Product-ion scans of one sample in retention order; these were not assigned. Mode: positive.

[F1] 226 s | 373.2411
STRONG (above 20% of base peak): m/z 120.078 155.101 157.132 158.087 171.113 185.126 189.126 191.136 200.989 212.089 215.120 227.925 228.107 229.920 233.173 243.937 247.928 269.980 300.990 312.187 312.936 355.947

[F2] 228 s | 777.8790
STRONG (above 20% of base peak): m/z 133.061 187.069 189.083 201.084 215.099 217.083 227.066 228.068 244.096 245.075 258.108 262.103 288.118 298.103 316.112 317.114 387.147 388.152
WEAK (below 20%): m/z 129.101 173.089 286.107 286.139

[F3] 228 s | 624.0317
STRONG (above 20% of base peak): m/z 622.029
WEAK (below 20%): m/z 129.102 393.968 413.976 455.987 475.992 477.988 540.006 558.014 624.029

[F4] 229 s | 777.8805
STRONG (above 20% of base peak): m/z 129.101 133.058 143.119 217.078 227.069 244.088 245.077 286.102 288.114 316.111 317.119 387.146 388.156
WEAK (below 20%): m/z 112.040 129.063 159.074 171.077 197.130 207.126 215.102 369.139 381.134

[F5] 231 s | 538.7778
STRONG (above 20% of base peak): m/z 129.101 185.091 200.137 213.085 215.135 226.118 244.123
WEAK (below 20%): m/z 120.079 147.113 159.090 169.099 169.136 197.120 212.102 240.139 243.137 247.071 330.222 344.121 447.211 457.211 482.235

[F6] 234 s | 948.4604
STRONG (above 20% of base peak): m/z 129.103 133.061 171.083 227.065 245.075 287.146 288.117 316.114 317.114 387.148 486.212
WEAK (below 20%): m/z 143.117 187.069 199.064 217.082 228.069 388.150 474.197 487.215 601.246 690.308 815.373

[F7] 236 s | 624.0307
STRONG (above 20% of base peak): m/z 622.029
WEAK (below 20%): m/z 393.970 455.987 475.993 477.989 540.006 558.015 624.032

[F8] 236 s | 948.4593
STRONG (above 20% of base peak): m/z 169.094 227.065 316.114 387.153 388.153
WEAK (below 20%): m/z 187.070 217.078 245.078 258.106 261.153 286.141 288.118 289.123 317.118 486.223 601.234 619.294 622.046 934.947 940.268 941.397 948.445

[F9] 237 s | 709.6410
STRONG (above 20% of base peak): m/z 129.101 183.148 213.087 226.117 240.132
WEAK (below 20%): m/z 106.051 130.106 157.097 185.091 187.072 214.094 215.136 217.083 240.100 244.128 344.129 359.150 415.160 442.230 544.209 585.262 643.297

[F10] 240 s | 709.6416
STRONG (above 20% of base peak): m/z 106.048 129.102 213.088 243.132 244.127
WEAK (below 20%): m/z 104.052 183.146 185.092 195.111 199.127 201.085 216.134 217.084 226.118 230.109 240.133 258.146 284.128 344.126 387.163 525.254 544.206

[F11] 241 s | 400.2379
STRONG (above 20% of base peak): m/z 110.069 115.960 117.960 120.080 131.975 133.972 143.116 157.098 173.124 197.097 247.930 295.974 296.169 311.947 316.986 327.124 331.955 393.971 395.966
WEAK (below 20%): m/z 116.967 211.146 272.170

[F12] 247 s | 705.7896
STRONG (above 20% of base peak): m/z 110.098 120.082 129.102 171.108 181.092 188.080 207.112 209.088 213.086 223.182 226.120 240.131 244.123 245.093 327.197 339.176 530.188 569.252 570.239 586.243 593.825 644.006

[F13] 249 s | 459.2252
STRONG (above 20% of base peak): m/z 110.071 120.080 136.074 162.099 166.061 235.118 237.123 400.159
WEAK (below 20%): m/z 111.074 121.083 174.090 192.101 195.087 207.124 216.098 225.100 238.125 257.137 283.142 369.169 382.147 432.190

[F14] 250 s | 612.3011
STRONG (above 20% of base peak): m/z 110.071 120.080 129.102 136.074 235.117 237.123 238.124 265.118
WEAK (below 20%): m/z 147.111 159.094 198.087 201.120 207.123 246.181 257.140 355.172 407.201 475.570 516.236 540.731 589.330 594.802

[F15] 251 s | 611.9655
STRONG (above 20% of base peak): m/z 110.069 120.079 136.074 237.122 265.116
WEAK (below 20%): m/z 101.071 129.105 147.113 166.058 185.089 207.124 235.118 238.125 239.135 257.139 363.697 397.679 445.275 475.247 497.215 532.308 589.321

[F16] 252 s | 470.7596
STRONG (above 20% of base peak): m/z 120.080 129.103 189.116 201.124 213.088 237.124 261.162
WEAK (below 20%): m/z 136.075 141.065 143.088 163.088 171.110 199.108 229.112 230.153 248.157 264.117 279.095 342.872 365.135 404.827 447.258

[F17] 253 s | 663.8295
STRONG (above 20% of base peak): m/z 203.122 229.152 230.160 443.209 486.229 541.258 602.012 622.031
WEAK (below 20%): m/z 104.050 120.076 136.076 156.078 159.092 183.151 201.120 231.154 429.223 457.234 498.212 526.318 655.308 659.992

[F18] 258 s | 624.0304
STRONG (above 20% of base peak): m/z 622.029
WEAK (below 20%): m/z 393.969 455.985 475.992 477.988 540.004 558.014 624.032

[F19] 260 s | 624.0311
STRONG (above 20% of base peak): m/z 622.028
WEAK (below 20%): m/z 393.969 413.976 475.991 477.986 540.004 558.015 624.029

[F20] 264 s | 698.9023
STRONG (above 20% of base peak): m/z 129.101 173.088 181.100 183.113 213.161 229.117 240.132 495.255 526.311 527.314 573.305 622.016
WEAK (below 20%): m/z 189.093 201.124 227.130 247.128 325.180 412.219 446.252 486.229 512.296 582.010

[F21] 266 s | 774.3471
STRONG (above 20% of base peak): m/z 231.061 273.071 388.097 473.184 501.177 572.216
WEAK (below 20%): m/z 157.093 158.043 167.077 203.060 306.067 343.097 344.150 370.082 389.100 447.211 455.178 483.177 484.167 502.197 503.197 573.217

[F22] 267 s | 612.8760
STRONG (above 20% of base peak): m/z 129.101 215.139 270.183 328.190
WEAK (below 20%): m/z 120.084 131.034 180.092 185.131 229.113 242.183 282.184 286.176 300.185 310.174 329.177 335.200 386.231 445.764 456.288 503.285 554.316 612.874

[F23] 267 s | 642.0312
STRONG (above 20% of base peak): m/z 129.103 132.103 171.113 182.095 185.091 186.165 201.121 214.122 226.117 227.117 228.130 343.214 412.215 447.254 453.286 469.773 495.247 540.008 546.291 582.027 602.020 603.017

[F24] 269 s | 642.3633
STRONG (above 20% of base peak): m/z 112.085 129.103 155.080 157.097 181.098 185.170 189.086 226.116 227.115 229.114 313.180 325.183 326.177 342.195 412.211 454.226 495.255 513.258 517.306 540.009 547.298 602.022

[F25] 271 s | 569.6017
STRONG (above 20% of base peak): m/z 110.070 136.075 235.118 237.122 265.114 400.157
WEAK (below 20%): m/z 120.080 137.079 183.114 192.100 193.098 229.116 238.123 257.138 282.117 283.137 355.169 382.186 417.692 441.197 481.210 525.743

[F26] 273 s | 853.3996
STRONG (above 20% of base peak): m/z 120.081 200.102 225.090 229.118 237.125 238.125 246.146 260.160 265.123 326.185 491.806 520.744 533.748 599.281 611.300 647.822 697.348 723.310 809.611 853.398
WEAK (below 20%): m/z 287.128 346.186

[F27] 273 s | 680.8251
STRONG (above 20% of base peak): m/z 115.090 171.116 173.127 183.156 187.107 215.098 229.122 235.116 311.212 622.029 623.027
WEAK (below 20%): m/z 130.058 185.087 186.126 197.133 309.026 424.699 463.189 538.253 546.795 555.617 655.321

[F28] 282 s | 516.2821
STRONG (above 20% of base peak): m/z 120.080 129.100 513.264 516.277
WEAK (below 20%): m/z 110.071 130.066 136.074 169.139 209.111 213.088 217.071 227.112 306.679 354.883 399.197 420.203 426.896 445.198 464.223 475.216 479.238 503.227

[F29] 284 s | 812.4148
STRONG (above 20% of base peak): m/z 120.084 171.116 199.106 261.155 318.161 330.183 467.265 812.412
WEAK (below 20%): m/z 110.072 129.102 167.080 185.090 221.109 233.167 300.157 331.183 332.151 348.197 356.181 465.239 477.253 575.289

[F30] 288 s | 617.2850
STRONG (above 20% of base peak): m/z 110.068 129.102 157.097 159.093 187.109 213.086 215.099 289.946 313.181 393.968 412.035 415.971 455.976 475.990 498.951 540.008 558.008
WEAK (below 20%): m/z 129.061 269.089 335.169 351.957 364.911

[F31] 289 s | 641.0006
STRONG (above 20% of base peak): m/z 47.934 110.071 129.100 167.082 186.123 187.107 199.078 211.131 226.114 236.014 288.099 316.134 316.934 363.170 468.761 516.262 518.003 567.630 582.026 602.021 603.017 641.007

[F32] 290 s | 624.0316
STRONG (above 20% of base peak): m/z 622.029
WEAK (below 20%): m/z 393.969 455.988 475.991 477.988 540.005 558.016 624.030

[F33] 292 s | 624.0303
STRONG (above 20% of base peak): m/z 622.028
WEAK (below 20%): m/z 393.970 455.987 475.993 477.989 540.004 541.007 558.015 624.032

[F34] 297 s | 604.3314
STRONG (above 20% of base peak): m/z 604.332
WEAK (below 20%): m/z 110.068 120.077 130.094 137.064 157.098 187.086 187.105 201.127 213.070 268.185 285.129 292.069 304.126 337.261 369.671 463.223 466.854 487.314 487.938 540.938 574.259

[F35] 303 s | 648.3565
STRONG (above 20% of base peak): m/z 110.070 120.078 129.102 183.112 199.104 226.154 312.179 546.642 630.320 648.357
WEAK (below 20%): m/z 157.075 169.102 255.113 271.149 384.247 404.904 421.187 567.620 587.314 631.654 645.013 646.856

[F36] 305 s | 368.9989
STRONG (above 20% of base peak): m/z 99.996 101.948 143.003 163.041 184.107 229.920 234.284 243.950 247.932 269.994 276.991 288.925 288.982 289.985 292.022 292.989 294.790 311.946 341.229 355.945

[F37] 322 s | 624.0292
STRONG (above 20% of base peak): m/z 622.029
WEAK (below 20%): m/z 393.971 475.992 477.987 540.004 558.015 624.032

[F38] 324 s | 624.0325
STRONG (above 20% of base peak): m/z 622.029
WEAK (below 20%): m/z 393.970 455.986 475.991 477.988 540.005 558.017

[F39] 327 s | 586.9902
STRONG (above 20% of base peak): m/z 129.106 133.089 144.073 159.084 166.089 173.062 209.106 210.119 265.140 324.124 343.161 371.231 407.941 442.267 499.240 558.013 575.318 580.648 584.646 584.987 585.316 586.984

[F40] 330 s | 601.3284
STRONG (above 20% of base peak): m/z 124.081 133.084 144.075 146.094 177.141 203.063 213.041 221.135 268.159 314.155 420.832 434.214 539.240 599.321 599.638 601.324
WEAK (below 20%): m/z 129.102 161.051 266.197 428.336 598.674 599.682

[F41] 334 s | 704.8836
STRONG (above 20% of base peak): m/z 110.070 129.102 136.075 149.074 187.141 240.134 260.106 304.114 644.008
WEAK (below 20%): m/z 101.072 169.137 187.073 200.140 215.139 256.134 284.121 300.121 371.238 570.022 602.014 604.879 669.415

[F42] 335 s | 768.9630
STRONG (above 20% of base peak): m/z 102.054 104.053 110.072 120.080 129.101 136.074 185.088 186.125 187.144 201.126 209.092 229.117 260.106 261.165 373.188 453.794 733.970
WEAK (below 20%): m/z 149.078 175.119 216.096 233.162 669.410

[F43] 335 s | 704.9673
STRONG (above 20% of base peak): m/z 102.055 104.053 110.070 120.079 129.103 136.077 149.075 159.089 181.094 187.070 187.144 188.143 197.129 201.120 223.160 260.105 261.157 300.115 344.188 604.382 644.009 668.904

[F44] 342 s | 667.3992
STRONG (above 20% of base peak): m/z 170.056 622.028 623.028
WEAK (below 20%): m/z 110.070 120.079 133.085 136.074 159.091 177.112 181.062 199.103 227.093 229.120 231.113 238.144 245.075 260.105 453.191 488.260 539.988 601.375 616.236

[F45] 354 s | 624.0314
STRONG (above 20% of base peak): m/z 622.029
WEAK (below 20%): m/z 331.953 351.959 393.971 413.976 415.971 455.986 475.993 477.987 540.006 558.015 624.031

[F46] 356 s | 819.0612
STRONG (above 20% of base peak): m/z 110.069 120.080 171.111 199.107 221.114 300.157 318.166 337.195 366.202 436.224
WEAK (below 20%): m/z 129.102 181.105 203.101 213.086 266.123 268.169 275.136 282.141 301.158 365.196 756.871 785.351

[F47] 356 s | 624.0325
STRONG (above 20% of base peak): m/z 622.028
WEAK (below 20%): m/z 393.971 455.988 475.992 477.987 540.006 541.008 558.015 624.030

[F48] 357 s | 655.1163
STRONG (above 20% of base peak): m/z 102.066 119.053 120.080 124.080 133.085 140.029 144.078 146.094 155.102 166.087 168.104 174.074 177.110 188.104 233.067 254.136 270.138 613.341 653.381 655.108
WEAK (below 20%): m/z 152.068 537.283

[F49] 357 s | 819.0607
STRONG (above 20% of base peak): m/z 110.071 120.079 199.108 318.165 337.198 365.191 436.230
WEAK (below 20%): m/z 121.090 129.101 159.090 171.113 181.109 203.102 209.098 221.112 245.129 282.147 300.155 319.169 330.171 409.236 465.231

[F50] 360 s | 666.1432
STRONG (above 20% of base peak): m/z 102.068 124.080 133.085 144.076 146.092 166.090 177.109 622.028 623.031
WEAK (below 20%): m/z 136.073 155.099 159.098 167.082 200.144 221.141 227.105 235.111 249.165 416.210 481.260 558.019 657.334

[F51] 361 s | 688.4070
STRONG (above 20% of base peak): m/z 102.067 124.080 133.085 134.088 146.091 155.097 166.091 177.112 602.023
WEAK (below 20%): m/z 113.058 144.074 168.105 175.091 188.105 221.135 227.099 232.132 464.260 540.011 686.389 686.628 686.873

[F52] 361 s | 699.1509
STRONG (above 20% of base peak): m/z 102.067 124.080 133.085 144.076 177.111 188.102 699.142
WEAK (below 20%): m/z 103.068 120.080 129.102 146.093 155.099 166.087 168.106 178.112 190.120 196.087 199.123 210.115 221.138 232.128 265.162

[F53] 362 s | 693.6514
STRONG (above 20% of base peak): m/z 102.065 124.080 129.100 133.084 137.064 144.077 146.093 166.089 174.074 177.111 188.105 540.006 602.020
WEAK (below 20%): m/z 115.074 120.078 127.082 136.078 147.069 161.040 573.310 622.026 661.372

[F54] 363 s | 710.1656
STRONG (above 20% of base peak): m/z 102.067 124.080 133.085 144.077 146.093 155.097 166.090 177.111 188.102 221.137 708.654
WEAK (below 20%): m/z 110.067 129.101 131.067 134.087 136.076 168.106 210.117 227.106 232.126 271.127 638.339

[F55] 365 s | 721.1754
STRONG (above 20% of base peak): m/z 102.066 110.073 124.080 129.101 131.069 133.085 136.075 144.076 146.093 155.098 166.089 175.095 177.112 188.099 221.137 254.147 469.761 525.303 622.023 701.397 719.405 719.652

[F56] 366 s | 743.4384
STRONG (above 20% of base peak): m/z 102.067 124.079 133.085 144.076 146.093 166.088 177.114 188.099
WEAK (below 20%): m/z 120.084 168.106 175.093 178.111 193.109 210.113 221.138 232.129 235.798 254.142 645.697 741.406 741.663 741.901

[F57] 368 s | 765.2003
STRONG (above 20% of base peak): m/z 102.066 110.072 124.079 129.105 133.085 144.076 146.095 155.098 157.080 166.087 175.096 177.112 188.101 210.115 221.136 763.681
WEAK (below 20%): m/z 117.090 136.075 143.070 152.060 178.110 232.129

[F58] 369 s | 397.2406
STRONG (above 20% of base peak): m/z 115.959 139.051 159.117 161.066 164.990 167.878 182.998 194.120 197.898 200.925 207.067 225.924 229.917 231.941 285.975 308.907 315.161 326.058 326.979 331.986 337.214 393.977

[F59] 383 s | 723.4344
STRONG (above 20% of base peak): m/z 102.066 102.105 120.080 124.079 129.102 133.087 136.077 155.097 166.087 177.112 188.104 231.121 233.072 235.790 261.134 262.121 298.145 328.156 435.214 441.221 481.252 703.395

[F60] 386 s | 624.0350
STRONG (above 20% of base peak): m/z 622.029
WEAK (below 20%): m/z 393.970 413.977 455.987 475.994 477.989 540.006 558.014 624.033

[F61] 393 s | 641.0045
STRONG (above 20% of base peak): m/z 102.067 110.072 120.083 124.078 133.084 136.074 144.075 166.088 174.073 177.110 188.104 261.116 277.093 394.206 435.223 538.307 582.015 602.018
WEAK (below 20%): m/z 129.101 365.675 439.167 517.985

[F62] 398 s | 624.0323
STRONG (above 20% of base peak): m/z 622.029
WEAK (below 20%): m/z 393.971 455.988 475.991 477.988 540.004 558.015 624.032

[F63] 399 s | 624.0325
STRONG (above 20% of base peak): m/z 622.029
WEAK (below 20%): m/z 393.969 413.975 455.985 475.991 477.989 540.006 541.006 558.016 624.031

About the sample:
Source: Homo sapiens
Acquired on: maXis
Method: aqueous extract, maXis
Material: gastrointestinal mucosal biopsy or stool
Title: Human dataset
